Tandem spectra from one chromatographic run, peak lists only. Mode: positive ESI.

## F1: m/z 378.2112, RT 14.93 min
strong (>30%): 97.1029 99.0610 113.1085 115.1261 123.1313 157.1903 360.3176 361.2912
medium (5-30%): 101.1233 137.1544 141.1731 248.2359 318.1241 343.3023

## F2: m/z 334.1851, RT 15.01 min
strong (>30%): 101.1269 169.1431 171.0699 316.2722 317.1479
medium (5-30%): 109.1188 113.0984 115.0333 155.1917 157.0224 215.1837 257.1964 274.2155 299.0931

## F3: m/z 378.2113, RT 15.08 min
strong (>30%): 97.1150 99.1053 113.1295 115.0485 123.0201 157.1112 248.2368 360.3593 361.2052
medium (5-30%): 101.1198 111.1179 141.1355 142.1634 318.1657

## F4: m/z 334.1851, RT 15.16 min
strong (>30%): 157.0888 169.0923 171.0678 316.2264 317.1048
medium (5-30%): 101.0965 109.0667 111.0213 115.0712 141.0535 148.9708 215.1819 274.0841 299.1890

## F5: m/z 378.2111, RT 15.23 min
strong (>30%): 97.0730 99.1071 113.0896 115.1440 141.1186 157.0755 248.2268 318.2687 360.2739 361.2179
medium (5-30%): 109.1172 123.1440 231.1799 343.2688

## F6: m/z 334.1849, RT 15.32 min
strong (>30%): 101.1224 316.2341 317.2076
medium (5-30%): 97.1141 109.1377 113.0639 149.1118 157.1587 169.1593 171.1176 187.2147 204.2480 215.2169 274.2581

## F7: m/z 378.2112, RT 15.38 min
strong (>30%): 99.1294 113.1011 115.1449 123.1014 141.0886 157.1371 248.1491 318.2410 360.2841 361.2607
medium (5-30%): 153.0944 155.1735 332.3032 343.2798

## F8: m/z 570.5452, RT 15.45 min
strong (>30%): 225.2028 272.3306 553.4376
medium (5-30%): 135.1617 149.1358 254.3030 371.2684 496.5620 552.4688

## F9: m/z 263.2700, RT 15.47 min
strong (>30%): 132.1379
medium (5-30%): 104.9919 245.1528
weak (<5%): 245.2259

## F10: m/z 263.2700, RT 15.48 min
strong (>30%): 132.1116
medium (5-30%): 245.1955

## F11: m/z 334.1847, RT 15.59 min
strong (>30%): 316.1232 317.1037
medium (5-30%): 97.0772 99.1114 101.0962 109.0815 111.0361 113.0605 115.0630 157.0879 169.1730 171.2131 215.0680 298.2662

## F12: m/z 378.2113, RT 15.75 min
strong (>30%): 99.1049 113.0965 115.1531 123.0776 157.0830 248.1988 360.3750 361.2414
medium (5-30%): 101.0212 159.2074 290.3080 318.0811 319.3614 320.2744

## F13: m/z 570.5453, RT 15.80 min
strong (>30%): 225.1985 272.3068
medium (5-30%): 123.1367 135.1264 254.3189 271.2794 328.3621 496.5630 514.3882 553.4508

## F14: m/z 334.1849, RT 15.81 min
strong (>30%): 97.1037 101.0114 171.0740 316.1958 317.1893
medium (5-30%): 109.0128 113.0952 115.0980 123.0866 149.1458 157.1456 169.1277 215.1327 299.2274

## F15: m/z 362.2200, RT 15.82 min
strong (>30%): 344.4195 345.2854
medium (5-30%): 97.1015 99.1366 111.1333 113.1162 123.1430 132.0979 157.0992 215.1563 287.1895 302.0701 326.3299 327.1800

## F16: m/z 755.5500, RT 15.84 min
strong (>30%): 184.0730 570.5457
medium (5-30%): 185.0766

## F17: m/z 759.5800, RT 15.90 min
strong (>30%): 184.0730
medium (5-30%): 185.0776 195.0986 281.0491 416.0380
weak (<5%): 123.0416 137.0572 149.0448 181.0828 282.0483 299.0625 355.0686 383.2035 415.0389

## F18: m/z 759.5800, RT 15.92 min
strong (>30%): 184.1021 281.1075 504.2406 572.7423 629.3829 671.5874 699.5057 700.6910 701.6144 741.5545 742.6244
medium (5-30%): 429.1833 503.3245 574.6945

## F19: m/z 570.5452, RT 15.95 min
strong (>30%): 225.2055 272.3001
medium (5-30%): 135.0923 254.2728 328.3542 496.5589 514.3454
weak (<5%): 149.1386

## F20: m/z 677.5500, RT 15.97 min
strong (>30%): 184.0728
medium (5-30%): 185.0764 186.0772

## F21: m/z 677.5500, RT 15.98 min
strong (>30%): 184.0295 185.0194
medium (5-30%): 186.0237 659.5842
weak (<5%): 658.5397

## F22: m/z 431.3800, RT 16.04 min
strong (>30%): 165.1267 166.0914 167.0730 402.4052 412.4113 413.3727 431.3763
medium (5-30%): 163.1236 164.1617 205.1433 206.1465 207.1145 220.1499 403.3983

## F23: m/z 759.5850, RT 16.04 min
strong (>30%): 184.0730
medium (5-30%): 102.1083 185.0763 268.9508 281.0506 299.0597 474.4705 492.4689 524.3130 639.4395 640.4404 655.6057 700.4594 701.5262

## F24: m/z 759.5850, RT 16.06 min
strong (>30%): 759.5928
medium (5-30%): 184.0886 281.1382 502.0734 504.1528 607.9244 618.8646 629.4167 699.5325 700.5845 701.5317 729.6951 741.6255 742.5389

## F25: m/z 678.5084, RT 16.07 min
strong (>30%): 184.0282 661.4678
medium (5-30%): 185.0371 186.0504 623.4221
weak (<5%): 662.5253

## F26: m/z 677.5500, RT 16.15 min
strong (>30%): 184.0729
medium (5-30%): 185.0765 186.0773

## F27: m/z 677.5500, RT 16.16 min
strong (>30%): 184.0476 185.0474
medium (5-30%): 186.0429 659.6067
weak (<5%): 658.7290

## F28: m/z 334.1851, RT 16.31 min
strong (>30%): 169.1448 215.2451 316.2691 317.1879
medium (5-30%): 97.0750 113.0865 115.1370 123.1586 149.0868 157.1776 171.2224 204.1956 274.2269 299.1607

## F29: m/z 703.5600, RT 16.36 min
strong (>30%): 184.0602
medium (5-30%): 185.0543 684.6906 685.6660
weak (<5%): 186.0425

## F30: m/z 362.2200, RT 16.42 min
strong (>30%): 345.1567
medium (5-30%): 95.1096 97.0853 99.1224 109.1269 111.0388 113.0560 115.1575 123.0773 157.0345 243.2623 327.1506 343.3534 344.2431

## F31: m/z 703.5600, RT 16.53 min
strong (>30%): 184.0803
medium (5-30%): 185.0562 186.0626 684.6296 685.6151
weak (<5%): 703.5516

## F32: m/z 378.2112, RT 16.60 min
strong (>30%): 99.0356 113.0992 115.0464 123.1259 157.0755 248.1972 318.1989 360.2614 361.1784
medium (5-30%): 97.1243 101.1253 141.1678 142.0627 359.3867

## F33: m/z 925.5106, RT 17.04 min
strong (>30%): 341.3044 343.1935 925.5099
medium (5-30%): 280.9726 298.9845 361.2729 399.2200 459.2176 477.2275 479.1859 547.2328 639.2808 659.2496 781.4670

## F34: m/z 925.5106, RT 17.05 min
strong (>30%): 298.9432 343.2001 479.1964 567.2302 585.2338 621.2942 641.2997 665.5499 683.5284 907.6144
medium (5-30%): 341.3308 399.1745 763.5156 781.5422

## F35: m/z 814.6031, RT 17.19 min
strong (>30%): 146.9815 631.4677
medium (5-30%): 184.0729 609.4862 629.5419 755.4604
weak (<5%): 341.3029 342.3076 513.2379

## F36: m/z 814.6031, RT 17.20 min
strong (>30%): 629.6213 755.5150 756.6401
medium (5-30%): 627.6150 628.6524 631.5502

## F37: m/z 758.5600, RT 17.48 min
strong (>30%): 184.0464
medium (5-30%): 185.0033 186.0285
weak (<5%): 758.5521

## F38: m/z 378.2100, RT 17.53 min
strong (>30%): 99.0799 101.0524 113.0928 115.1084 123.0982 157.1716 248.2100 360.3109 361.2589
medium (5-30%): 97.1346 141.0843 142.1736 318.1554 369.0114

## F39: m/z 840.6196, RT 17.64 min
strong (>30%): 782.7090
medium (5-30%): 502.4399 655.5793 780.6298 781.6163 840.6129
weak (<5%): 654.6389 657.5876

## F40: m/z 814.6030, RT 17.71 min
strong (>30%): 184.0729 502.3285
medium (5-30%): 105.0704 341.3017 342.3060 343.3141 448.7418 477.4822 503.3344 504.3454 521.4241 524.3130 586.5522 629.5408

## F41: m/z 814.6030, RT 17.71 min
strong (>30%): 629.6554 756.6567
medium (5-30%): 502.3572 628.6942 673.1037 673.7627
weak (<5%): 503.3974 627.6365 674.7557 755.7694

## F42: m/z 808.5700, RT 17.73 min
strong (>30%): 184.0397 748.5707
medium (5-30%): 185.0285 747.6542 749.5638
weak (<5%): 624.5428

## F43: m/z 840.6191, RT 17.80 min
strong (>30%): 655.6739 781.6317 782.7005
medium (5-30%): 184.2325 657.6604 780.7874 808.8909 822.6562 823.6734
weak (<5%): 500.3361 502.4545 509.1225 692.6049 805.6508

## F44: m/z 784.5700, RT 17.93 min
strong (>30%): 184.0270
medium (5-30%): 185.0340 724.4945 725.4760

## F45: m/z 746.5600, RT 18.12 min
strong (>30%): 184.0847
medium (5-30%): 185.0506 186.0305 622.5720 729.6716
weak (<5%): 362.2524 621.6255

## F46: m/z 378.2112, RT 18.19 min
strong (>30%): 97.0664 99.0927 113.1013 115.1080 157.1500 248.1728 318.2127 360.1786 361.1996
medium (5-30%): 111.0992 123.1499 141.1497 155.0858 343.3107

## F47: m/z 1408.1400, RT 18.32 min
strong (>30%): 703.6710 704.5682 886.8778 887.7374
medium (5-30%): 705.5172 886.1821 888.6697
weak (<5%): 717.6466 718.6270

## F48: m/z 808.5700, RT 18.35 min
strong (>30%): 184.0706
medium (5-30%): 185.0233

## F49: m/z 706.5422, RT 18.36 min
strong (>30%): 184.0609
medium (5-30%): 185.0718 186.0488
weak (<5%): 689.7224

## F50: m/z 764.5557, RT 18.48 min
strong (>30%): 184.0404
medium (5-30%): 524.3882 623.5691
weak (<5%): 584.5485 734.2880

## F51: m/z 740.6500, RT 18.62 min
strong (>30%): 184.0715
medium (5-30%): 185.0432 186.0572 599.5971 710.8606 722.7505

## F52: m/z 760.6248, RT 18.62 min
strong (>30%): 184.0732 577.5624 701.5550
medium (5-30%): 146.9817 185.0768
weak (<5%): 186.0776 760.6298

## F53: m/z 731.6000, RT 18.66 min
strong (>30%): 184.0202 185.0426
medium (5-30%): 186.1223 713.6550
weak (<5%): 682.3022

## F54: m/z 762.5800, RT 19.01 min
strong (>30%): 184.0730 185.0766 186.0773
medium (5-30%): 187.0806
weak (<5%): 124.9994

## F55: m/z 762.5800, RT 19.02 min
strong (>30%): 184.0620 185.1049 186.0877
medium (5-30%): 187.0877

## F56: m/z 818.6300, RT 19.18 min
strong (>30%): 184.0655
medium (5-30%): 759.6704 760.7773 780.7885
weak (<5%): 633.7573 635.6479 788.5057

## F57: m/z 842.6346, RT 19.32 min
strong (>30%): 146.9816 184.0731 659.4998
medium (5-30%): 409.4326 446.6718 513.2458 637.5184 783.4975
weak (<5%): 151.8257 271.0626 416.9703 417.7084 500.2084

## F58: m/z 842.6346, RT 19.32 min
strong (>30%): 783.5744 784.6679
medium (5-30%): 659.5815

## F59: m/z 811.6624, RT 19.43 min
strong (>30%): 184.0791 753.7120
medium (5-30%): 185.0490
weak (<5%): 186.1398 751.4955 752.7581

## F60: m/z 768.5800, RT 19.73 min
strong (>30%): 184.0742
medium (5-30%): 185.0568 527.4379
weak (<5%): 186.0404 526.3723

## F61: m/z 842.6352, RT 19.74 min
strong (>30%): 783.6474 784.6780
medium (5-30%): 184.1208 657.7538 782.7170
weak (<5%): 528.3461 550.4633 812.3915

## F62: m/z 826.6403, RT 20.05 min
strong (>30%): 767.6284 768.7263
medium (5-30%): 184.1682 462.4081 463.5322 464.4414 559.8723 766.7302 777.7377 791.5460 794.9205 796.6982 808.5633 809.6794

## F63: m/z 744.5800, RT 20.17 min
strong (>30%): 184.0700
medium (5-30%): 185.0099
weak (<5%): 603.5380

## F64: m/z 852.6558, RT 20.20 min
strong (>30%): 735.6902 792.6541 793.6483 794.7578
medium (5-30%): 478.3538 490.5063 669.5357 711.7081 734.9206 756.8090 767.7736 822.4175 834.6863 835.5963

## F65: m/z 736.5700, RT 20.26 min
strong (>30%): 184.0729
medium (5-30%): 185.0765 186.0772
weak (<5%): 124.9995

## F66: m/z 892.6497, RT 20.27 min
strong (>30%): 834.6550
medium (5-30%): 490.3239 833.6482
weak (<5%): 761.6763 832.6901

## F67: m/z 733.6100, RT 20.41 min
strong (>30%): 184.0729
medium (5-30%): 185.0765 186.0772

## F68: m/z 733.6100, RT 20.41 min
strong (>30%): 184.0862 185.0615
medium (5-30%): 186.0854 715.7089

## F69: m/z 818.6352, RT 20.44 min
strong (>30%): 760.6894
medium (5-30%): 184.0347 759.7437
weak (<5%): 504.4176 677.6256

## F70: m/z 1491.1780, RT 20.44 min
strong (>30%): 731.6938 760.6877 943.7539
medium (5-30%): 774.6897
weak (<5%): 745.7339

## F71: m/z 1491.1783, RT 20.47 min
strong (>30%): 731.6908 732.6838 760.6732 761.6656 762.6650 943.7931 944.7502 945.7290
medium (5-30%): 733.7542 775.7014 776.7079
weak (<5%): 745.7527 746.7300 864.7850

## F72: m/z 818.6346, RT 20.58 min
strong (>30%): 760.6609
medium (5-30%): 184.1539 633.6071 759.7180

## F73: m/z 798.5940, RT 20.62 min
strong (>30%): 184.1052 739.5674
weak (<5%): 615.5508

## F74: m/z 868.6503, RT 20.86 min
strong (>30%): 810.6688
medium (5-30%): 808.7231 809.6397
weak (<5%): 502.3585 584.3446 683.6984

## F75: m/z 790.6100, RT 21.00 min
strong (>30%): 184.0880 185.0577 186.0509
medium (5-30%): 187.0284

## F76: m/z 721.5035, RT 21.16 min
strong (>30%): 184.0728
medium (5-30%): 185.0765 280.2987

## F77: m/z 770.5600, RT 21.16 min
strong (>30%): 184.0729 629.5403
medium (5-30%): 146.9814 341.3044 342.3077 343.3105 587.4984 628.5374
weak (<5%): 95.0851 119.0852 185.0762 203.1790 565.5155 627.5325

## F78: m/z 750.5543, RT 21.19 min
strong (>30%): 184.0730
medium (5-30%): 146.9815 185.0766 186.0772
weak (<5%): 124.9996 626.5201

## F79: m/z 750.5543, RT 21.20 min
strong (>30%): 184.0262 625.5620 626.5785
medium (5-30%): 185.0505 364.2910 387.3730 390.3359 392.2870 663.5356 707.6050 732.5464
weak (<5%): 186.0946 651.6635 706.6933

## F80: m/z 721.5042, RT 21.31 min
strong (>30%): 184.0729
medium (5-30%): 185.0764 186.0774

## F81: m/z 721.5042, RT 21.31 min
strong (>30%): 184.0695 185.0596
medium (5-30%): 186.0867 703.5390
weak (<5%): 479.3055 597.5154

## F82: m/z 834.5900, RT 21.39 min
strong (>30%): 146.9816 651.5308 775.5231 834.5976
medium (5-30%): 629.5493
weak (<5%): 491.2527 652.5389

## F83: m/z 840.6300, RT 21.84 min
strong (>30%): 184.0743
medium (5-30%): 185.0260 186.0465

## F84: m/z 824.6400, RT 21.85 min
strong (>30%): 184.0360 765.6075
medium (5-30%): 185.0101 186.1409 506.4084 641.6212 681.9030 682.5467 764.6307 781.6087
weak (<5%): 794.6384

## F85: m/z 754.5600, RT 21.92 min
strong (>30%): 392.3092 393.3201 394.2767 736.6207
medium (5-30%): 361.2789 362.2878 363.2704 735.7056

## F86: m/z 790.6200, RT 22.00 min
strong (>30%): 184.0872
medium (5-30%): 185.0135 747.5222

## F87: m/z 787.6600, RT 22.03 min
strong (>30%): 184.0761
medium (5-30%): 185.0464 186.1529 769.7659
weak (<5%): 768.7665

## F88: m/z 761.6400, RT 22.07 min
strong (>30%): 184.0960 185.0968
medium (5-30%): 186.0936 743.7576

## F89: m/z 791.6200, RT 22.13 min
strong (>30%): 184.0729
medium (5-30%): 185.0764 186.0771
weak (<5%): 124.9995

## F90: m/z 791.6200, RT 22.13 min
strong (>30%): 184.1042
medium (5-30%): 185.0579 186.0433

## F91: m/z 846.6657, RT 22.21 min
strong (>30%): 787.6266 788.6791
medium (5-30%): 661.7419 816.4028
weak (<5%): 184.0478

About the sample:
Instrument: LTQ Velos ETD
Sample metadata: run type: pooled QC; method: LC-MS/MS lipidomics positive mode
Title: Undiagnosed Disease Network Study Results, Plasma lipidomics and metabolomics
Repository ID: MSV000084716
